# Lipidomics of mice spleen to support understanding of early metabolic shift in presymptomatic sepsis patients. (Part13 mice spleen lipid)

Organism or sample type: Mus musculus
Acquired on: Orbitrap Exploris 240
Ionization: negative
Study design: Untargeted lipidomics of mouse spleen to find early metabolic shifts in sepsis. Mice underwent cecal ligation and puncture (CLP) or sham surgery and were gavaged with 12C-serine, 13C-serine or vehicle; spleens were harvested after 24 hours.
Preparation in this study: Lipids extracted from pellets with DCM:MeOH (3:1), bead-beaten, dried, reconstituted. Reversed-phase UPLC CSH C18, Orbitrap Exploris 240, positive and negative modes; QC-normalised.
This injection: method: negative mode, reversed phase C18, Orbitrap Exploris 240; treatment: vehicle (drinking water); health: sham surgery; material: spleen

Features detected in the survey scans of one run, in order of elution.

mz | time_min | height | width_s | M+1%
877.118 | 8.27 | 2.3e5 | 7 | 86
1145.093 | 8.27 | 1.8e5 | 8 | 107
967.173 | 8.27 | 1.7e5 | 8 | -
1131.133 | 8.27 | 1.4e5 | 7 | 112
713.145 | 8.27 | 1.2e5 | 14 | 61
820.189 | 8.29 | 3.2e5 | 7 | 56
844.473 | 8.29 | 2.7e5 | 12 | -
757.191 | 8.29 | 2.7e5 | 8 | 65
445.084 | 8.29 | 2.5e5 | 7 | 43
804.470 | 8.29 | 2.3e5 | 9 | -
830.474 | 8.29 | 1.8e5 | 10 | -
860.492 | 8.29 | 1.6e5 | 9 | 51
902.113 | 8.30 | 5.8e5 | 8 | 61
892.085 | 8.30 | 4.0e5 | 9 | 76
636.278 | 8.30 | 3.9e5 | 7 | 30
1006.428 | 8.30 | 2.2e5 | 9 | 59
231.918 | 8.30 | 2.0e5 | 46 | -
891.437 | 8.30 | 1.5e5 | 9 | -
1074.416 | 8.30 | 1.5e5 | 9 | 56
1494.032 | 8.30 | 1.4e5 | 7 | 93
908.486 | 8.30 | 1.3e5 | 7 | 77
944.457 | 8.31 | 5.0e5 | 9 | 55
882.487 | 8.31 | 4.1e5 | 9 | 43
793.170 | 8.31 | 3.6e5 | 7 | -
1085.128 | 8.31 | 2.9e5 | 9 | 105
831.485 | 8.31 | 1.6e5 | 9 | -
876.470 | 8.32 | 8.1e5 | 9 | 65
815.503 | 8.32 | 7.0e5 | 9 | 27
937.181 | 8.32 | 6.1e5 | 6 | 83
491.359 | 8.32 | 2.1e5 | 8 | 33
421.226 | 8.32 | 1.6e5 | 15 | -
1012.445 | 8.32 | 1.6e5 | 11 | -
892.442 | 8.32 | 1.4e5 | 9 | 62
568.495 | 8.34 | 2.5e5 | 7 | 47
636.481 | 8.34 | 1.8e5 | 5 | 37
893.155 | 8.35 | 8.8e5 | 13 | 87
494.106 | 8.35 | 2.5e5 | 48 | -
899.564 | 8.35 | 1.8e5 | 9 | 46
1005.164 | 8.35 | 1.3e5 | 8 | 85
229.920 | 8.39 | 2.5e5 | 50 | -
929.132 | 8.39 | 1.9e5 | 9 | 80
1007.150 | 8.39 | 1.9e5 | 10 | 88
992.072 | 8.39 | 1.8e5 | 7 | 95
871.570 | 8.39 | 1.6e5 | 8 | 50
219.845 | 8.43 | 8.6e5 | 48 | -
836.582 | 8.43 | 2.2e5 | 17 | -
221.842 | 8.44 | 5.5e5 | 49 | -
817.157 | 8.44 | 3.0e5 | 11 | -
818.158 | 8.44 | 2.6e5 | 10 | 84
727.108 | 8.44 | 1.9e5 | 11 | 58
215.868 | 8.45 | 4.5e5 | 50 | -
261.892 | 8.45 | 2.8e5 | 43 | -
257.819 | 8.45 | 2.2e5 | 39 | -
840.575 | 8.46 | 5.7e5 | 9 | 48
776.522 | 8.46 | 2.7e5 | 8 | 53
790.537 | 8.47 | 5.3e5 | 9 | 51
836.543 | 8.47 | 4.3e5 | 10 | 53
808.510 | 8.47 | 2.5e5 | 9 | 46
816.576 | 8.47 | 1.7e5 | 11 | -
308.908 | 8.47 | 1.3e5 | 55 | -
834.526 | 8.48 | 1.3e5 | 11 | 57
762.565 | 8.49 | 2.9e5 | 25 | 45
870.482 | 8.49 | 1.6e5 | 11 | 51
953.122 | 8.51 | 3.9e5 | 9 | 93
1097.086 | 8.52 | 2.8e5 | 9 | 79
1118.009 | 8.52 | 2.3e5 | 7 | 59
255.822 | 8.52 | 2.3e5 | 41 | -
1116.010 | 8.52 | 2.0e5 | 8 | 86
1108.980 | 8.52 | 1.7e5 | 17 | 99
863.162 | 8.52 | 1.6e5 | 8 | 71
902.484 | 8.53 | 1.9e5 | 13 | 49
840.515 | 8.54 | 3.0e5 | 13 | 60
205.840 | 8.55 | 4.5e5 | 44 | -
1107.980 | 8.55 | 2.3e5 | 17 | -
209.834 | 8.55 | 1.7e5 | 39 | -
263.889 | 8.55 | 1.7e5 | 43 | -
1105.982 | 8.55 | 1.7e5 | 17 | 105
207.837 | 8.59 | 4.9e5 | 43 | -
303.939 | 8.61 | 1.3e5 | 33 | -
221.889 | 8.61 | 1.2e5 | 41 | -
722.513 | 8.63 | 2.5e5 | 9 | 44
880.567 | 8.67 | 3.1e5 | 10 | 57
942.538 | 8.67 | 1.7e5 | 11 | 53
786.566 | 8.67 | 1.5e5 | 11 | -
1026.071 | 8.71 | 1.9e5 | 9 | 89
1007.145 | 8.71 | 1.6e5 | 9 | 84
748.528 | 8.72 | 9.0e5 | 10 | 45
743.139 | 8.72 | 4.5e5 | 14 | 71
947.181 | 8.73 | 3.0e5 | 11 | 76
833.188 | 8.73 | 1.4e5 | 13 | -
869.165 | 8.73 | 1.4e5 | 11 | 85
219.892 | 8.76 | 1.3e5 | 41 | -
778.560 | 8.81 | 4.2e5 | 11 | 46
709.551 | 8.81 | 2.4e5 | 10 | 43
816.575 | 8.82 | 4.1e5 | 11 | 53
766.537 | 8.82 | 2.7e5 | 10 | 43
913.581 | 8.85 | 4.9e5 | 9 | 58
906.584 | 8.85 | 4.1e5 | 10 | 54
1036.541 | 8.85 | 1.4e5 | 10 | 65
764.523 | 8.86 | 5.9e5 | 12 | 52
740.523 | 8.86 | 5.7e5 | 11 | 43
968.554 | 8.86 | 2.5e5 | 9 | 52
492.109 | 8.89 | 2.6e5 | 20 | -
504.135 | 8.91 | 2.4e5 | 50 | 27
798.544 | 8.91 | 2.4e5 | 10 | 68
493.242 | 8.92 | 5.1e5 | 130 | -
502.138 | 8.93 | 4.2e5 | 18 | -
512.166 | 8.93 | 2.4e5 | 43 | -
803.105 | 8.94 | 2.1e5 | 8 | 80
930.623 | 8.94 | 1.9e5 | 9 | 50
893.154 | 8.95 | 4.1e5 | 9 | 89
1132.133 | 8.95 | 2.9e5 | 8 | 85
988.444 | 8.95 | 2.3e5 | 11 | 58
807.485 | 8.95 | 2.2e5 | 10 | 32
836.494 | 8.95 | 2.0e5 | 9 | 58
821.484 | 8.95 | 1.6e5 | 9 | 53
1013.088 | 8.96 | 4.2e5 | 9 | 94
995.077 | 8.96 | 3.3e5 | 11 | 100
1468.012 | 8.96 | 1.9e5 | 7 | 94
856.494 | 8.96 | 1.8e5 | 8 | 56
1149.125 | 8.96 | 1.4e5 | 8 | 90
920.457 | 8.97 | 6.4e5 | 10 | 56
858.487 | 8.97 | 5.0e5 | 10 | 50
421.226 | 8.97 | 3.2e5 | 11 | 26
1131.133 | 8.97 | 2.5e5 | 9 | -
842.455 | 8.97 | 1.7e5 | 9 | 44
926.476 | 8.97 | 1.4e5 | 10 | 89
910.433 | 8.97 | 1.4e5 | 10 | 73
1446.032 | 8.98 | 4.6e5 | 7 | 96
884.486 | 8.98 | 3.8e5 | 8 | 41
982.428 | 8.98 | 3.1e5 | 10 | 45
1050.416 | 8.98 | 2.2e5 | 10 | -
922.578 | 8.98 | 1.8e5 | 11 | 62
981.426 | 8.98 | 1.8e5 | 10 | -
936.430 | 8.98 | 1.5e5 | 7 | 67
904.481 | 8.98 | 1.3e5 | 9 | 60
951.233 | 8.99 | 3.8e5 | 25 | 87
780.471 | 8.99 | 3.1e5 | 11 | 59
820.479 | 8.99 | 3.1e5 | 9 | -
868.442 | 8.99 | 2.7e5 | 9 | 37
491.359 | 8.99 | 2.6e5 | 16 | -
806.474 | 8.99 | 2.5e5 | 9 | -
867.436 | 8.99 | 2.4e5 | 9 | -
785.509 | 8.99 | 1.6e5 | 8 | -
864.613 | 9.00 | 1.8e5 | 12 | -
843.584 | 9.01 | 2.2e5 | 10 | -
998.079 | 9.01 | 1.9e5 | 12 | 57
954.229 | 9.01 | 1.7e5 | 24 | 56
1029.159 | 9.03 | 4.0e5 | 12 | -
905.553 | 9.03 | 1.3e5 | 8 | 45
788.580 | 9.04 | 9.1e5 | 16 | 50
202.079 | 9.04 | 7.9e5 | 23 | 13
1021.200 | 9.04 | 5.2e5 | 9 | 90
970.203 | 9.04 | 3.5e5 | 6 | 80
203.087 | 9.04 | 2.4e5 | 22 | -
943.184 | 9.05 | 4.7e5 | 7 | 86
731.105 | 9.05 | 2.5e5 | 9 | 39
946.577 | 9.05 | 1.8e5 | 7 | 57
977.170 | 9.05 | 1.3e5 | 9 | 86
909.206 | 9.06 | 1.0e6 | 9 | 61
1006.123 | 9.06 | 3.2e5 | 7 | 97
1457.079 | 9.06 | 2.4e5 | 6 | 45
655.068 | 9.06 | 1.3e5 | 10 | 61
863.161 | 9.07 | 2.2e5 | 8 | 79
880.603 | 9.08 | 4.1e5 | 24 | -
889.197 | 9.08 | 3.0e5 | 9 | 79
667.141 | 9.08 | 2.3e5 | 8 | 61
981.116 | 9.08 | 2.0e5 | 11 | 91
730.106 | 9.09 | 5.7e5 | 10 | -
461.116 | 9.09 | 2.5e5 | 10 | 48
1030.158 | 9.09 | 2.3e5 | 11 | 39
1456.073 | 9.09 | 2.2e5 | 7 | -
912.204 | 9.09 | 1.4e5 | 9 | -
935.111 | 9.09 | 1.4e5 | 13 | 89
752.523 | 9.10 | 5.3e5 | 10 | 55
817.519 | 9.10 | 2.9e5 | 16 | 29
863.523 | 9.10 | 2.1e5 | 10 | -
790.539 | 9.11 | 3.0e5 | 10 | 54
930.504 | 9.11 | 1.6e5 | 14 | -
522.195 | 9.11 | 1.3e5 | 28 | -
977.508 | 9.12 | 3.2e5 | 14 | -
801.126 | 9.12 | 3.1e5 | 7 | 66
1038.477 | 9.12 | 2.8e5 | 12 | -
983.536 | 9.12 | 1.9e5 | 12 | -
837.523 | 9.12 | 1.5e5 | 11 | -
953.122 | 9.13 | 8.7e5 | 11 | 88
914.533 | 9.13 | 5.2e5 | 12 | 49
1483.094 | 9.13 | 3.1e5 | 10 | 61
1071.167 | 9.13 | 2.8e5 | 14 | 89
957.120 | 9.13 | 2.3e5 | 11 | 48
782.571 | 9.13 | 1.8e5 | 10 | -
767.542 | 9.13 | 1.6e5 | 9 | -
830.522 | 9.15 | 4.0e5 | 12 | 44
891.177 | 9.15 | 1.3e5 | 3 | -
904.506 | 9.15 | 1.3e5 | 14 | 50
795.550 | 9.16 | 3.3e5 | 30 | -
239.903 | 9.16 | 1.5e5 | 67 | -
966.479 | 9.16 | 1.3e5 | 13 | 91
976.504 | 9.17 | 6.0e5 | 12 | -
816.515 | 9.17 | 5.2e5 | 17 | -
